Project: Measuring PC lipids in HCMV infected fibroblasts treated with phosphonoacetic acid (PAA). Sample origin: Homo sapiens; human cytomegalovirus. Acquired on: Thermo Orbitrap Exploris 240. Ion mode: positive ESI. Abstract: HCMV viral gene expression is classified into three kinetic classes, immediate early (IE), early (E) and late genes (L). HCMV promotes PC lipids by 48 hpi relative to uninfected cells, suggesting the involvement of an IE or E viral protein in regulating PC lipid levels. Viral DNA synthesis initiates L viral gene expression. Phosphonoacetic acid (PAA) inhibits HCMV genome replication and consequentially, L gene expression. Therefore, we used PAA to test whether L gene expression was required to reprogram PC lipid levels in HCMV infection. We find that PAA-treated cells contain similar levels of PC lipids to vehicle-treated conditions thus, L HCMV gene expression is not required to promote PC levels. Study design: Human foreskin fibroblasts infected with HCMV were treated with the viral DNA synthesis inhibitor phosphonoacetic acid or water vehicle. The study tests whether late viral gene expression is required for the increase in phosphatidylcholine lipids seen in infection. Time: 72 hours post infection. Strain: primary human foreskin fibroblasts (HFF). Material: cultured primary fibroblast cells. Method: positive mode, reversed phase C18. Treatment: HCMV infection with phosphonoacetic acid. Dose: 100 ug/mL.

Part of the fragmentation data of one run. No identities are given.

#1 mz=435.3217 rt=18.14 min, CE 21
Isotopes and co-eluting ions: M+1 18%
133.9291 = 314
231.8100 = 305
284.6964 = 302
341.9167 = 308
354.1902 = 320
435.3252 = 999

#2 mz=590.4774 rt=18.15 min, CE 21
102.1277 = 999
124.9320 = 207
329.1844 = 232

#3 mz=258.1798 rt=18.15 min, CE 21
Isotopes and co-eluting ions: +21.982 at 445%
64.0462 = 34
92.9591 = 30
153.0699 = 30
196.0054 = 54
258.1788 = 999

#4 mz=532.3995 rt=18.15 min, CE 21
56.9767 = 235
69.9191 = 245
81.0609 = 256
137.0130 = 207
142.1226 = 999
171.1633 = 244
492.7031 = 247

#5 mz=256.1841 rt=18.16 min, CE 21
125.1073 = 6
194.0092 = 40
256.1840 = 999

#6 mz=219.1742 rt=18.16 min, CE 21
72.4557 = 24
74.3736 = 30
105.3455 = 22
142.9879 = 21
219.1743 = 999

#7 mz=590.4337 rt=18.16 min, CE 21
102.1277 = 999
129.0968 = 122
188.8017 = 127
243.0589 = 135
306.9827 = 131
497.4333 = 141
590.4301 = 390

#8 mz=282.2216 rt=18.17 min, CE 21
66.9239 = 39
208.2116 = 42
282.2218 = 999

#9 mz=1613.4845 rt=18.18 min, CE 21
154.2146 = 823
270.9593 = 780
363.2722 = 791
503.2289 = 797
538.8573 = 829
867.7109 = 880
917.7802 = 909
1419.6548 = 999

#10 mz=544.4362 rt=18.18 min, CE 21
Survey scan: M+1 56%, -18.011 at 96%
73.9695 = 572
112.1047 = 612
227.0837 = 999
253.1227 = 724
326.2893 = 691

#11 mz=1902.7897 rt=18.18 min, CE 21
194.2621 = 887
238.6049 = 999
268.5297 = 853
355.1765 = 767
361.2908 = 843
894.9052 = 878
1608.1628 = 944

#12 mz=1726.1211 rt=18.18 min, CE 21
202.0887 = 999
385.0613 = 608
482.8982 = 530
606.2415 = 511
760.1750 = 512
774.5411 = 752
1048.4470 = 609
1133.7126 = 738

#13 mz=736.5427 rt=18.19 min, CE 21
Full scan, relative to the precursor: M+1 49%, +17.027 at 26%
88.1122 = 30
112.0115 = 27
113.9966 = 34
238.9530 = 27
265.1804 = 31
495.2680 = 30
551.3276 = 66
607.3929 = 131
663.4532 = 124
736.5424 = 999

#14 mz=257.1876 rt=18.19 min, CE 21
195.0125 = 24
196.0050 = 16
218.0894 = 9
257.1875 = 999

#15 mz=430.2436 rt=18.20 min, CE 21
53.0123 = 97
60.0809 = 374
124.1286 = 115
158.9639 = 999
176.1753 = 125
232.8710 = 103
295.7825 = 127
430.2429 = 828

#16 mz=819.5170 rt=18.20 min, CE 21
153.0333 = 663
156.1750 = 961
202.0657 = 999
217.1502 = 734
222.1272 = 647
336.2769 = 705
497.8236 = 687

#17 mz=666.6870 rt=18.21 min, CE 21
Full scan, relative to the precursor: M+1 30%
102.1277 = 999
565.5677 = 142
624.8830 = 58
640.8433 = 53
666.6863 = 197

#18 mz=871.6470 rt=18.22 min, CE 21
209.2012 = 999
266.2628 = 115
463.3627 = 97
540.8679 = 98

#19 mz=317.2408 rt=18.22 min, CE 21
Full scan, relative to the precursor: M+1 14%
102.1275 = 999
107.9836 = 102
191.9745 = 114
288.2142 = 101

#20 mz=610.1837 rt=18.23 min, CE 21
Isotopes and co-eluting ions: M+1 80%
74.0964 = 168
160.2074 = 106
221.0847 = 131
265.1383 = 107
310.1515 = 120
355.0702 = 754
392.2280 = 124
430.8259 = 103
537.5341 = 117
610.1832 = 999

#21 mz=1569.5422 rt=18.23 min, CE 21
291.9164 = 828
397.1183 = 999
423.8680 = 850
785.8482 = 851

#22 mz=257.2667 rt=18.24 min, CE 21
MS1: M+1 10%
70.0561 = 10
186.8747 = 11
195.0127 = 31
196.0054 = 19
229.1608 = 9
257.2668 = 999

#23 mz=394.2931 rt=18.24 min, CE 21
54.9843 = 277
81.0847 = 261
104.0322 = 292
112.9235 = 263
150.0266 = 452
151.0286 = 352
190.0019 = 281
209.1171 = 999
356.1237 = 263

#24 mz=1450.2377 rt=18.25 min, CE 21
178.4726 = 742
206.5064 = 750
240.2891 = 729
346.6379 = 799
642.8320 = 812
990.3937 = 999

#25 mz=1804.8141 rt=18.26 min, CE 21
168.9783 = 218
202.0779 = 999
294.2108 = 214
355.0717 = 243
668.7551 = 213
903.5126 = 225
1020.3101 = 207
1071.8240 = 233
1382.4042 = 235
1660.6053 = 218

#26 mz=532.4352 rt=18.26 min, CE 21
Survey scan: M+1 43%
59.0435 = 183
89.1188 = 226
99.0696 = 173
142.1228 = 653
202.0779 = 999
278.8943 = 171
309.0010 = 168
311.0390 = 180
361.3307 = 184
504.1882 = 176

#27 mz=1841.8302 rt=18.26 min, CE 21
178.5641 = 230
202.0783 = 999
208.6393 = 206
300.7736 = 250
427.5599 = 209
548.6941 = 241
639.6436 = 207
720.4802 = 225

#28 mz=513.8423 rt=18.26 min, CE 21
144.1842 = 139
202.0777 = 999
311.7119 = 139
362.2944 = 151
377.9407 = 134
400.3256 = 140
471.7982 = 159

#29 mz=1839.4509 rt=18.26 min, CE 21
178.0349 = 217
202.0781 = 999
282.5198 = 204
410.7355 = 221
745.2458 = 207
1147.9259 = 247
1174.2703 = 221
1435.1797 = 228
1505.2617 = 262
1537.2075 = 232

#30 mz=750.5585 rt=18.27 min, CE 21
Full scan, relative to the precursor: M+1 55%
88.1120 = 999
202.0780 = 26
750.5580 = 569
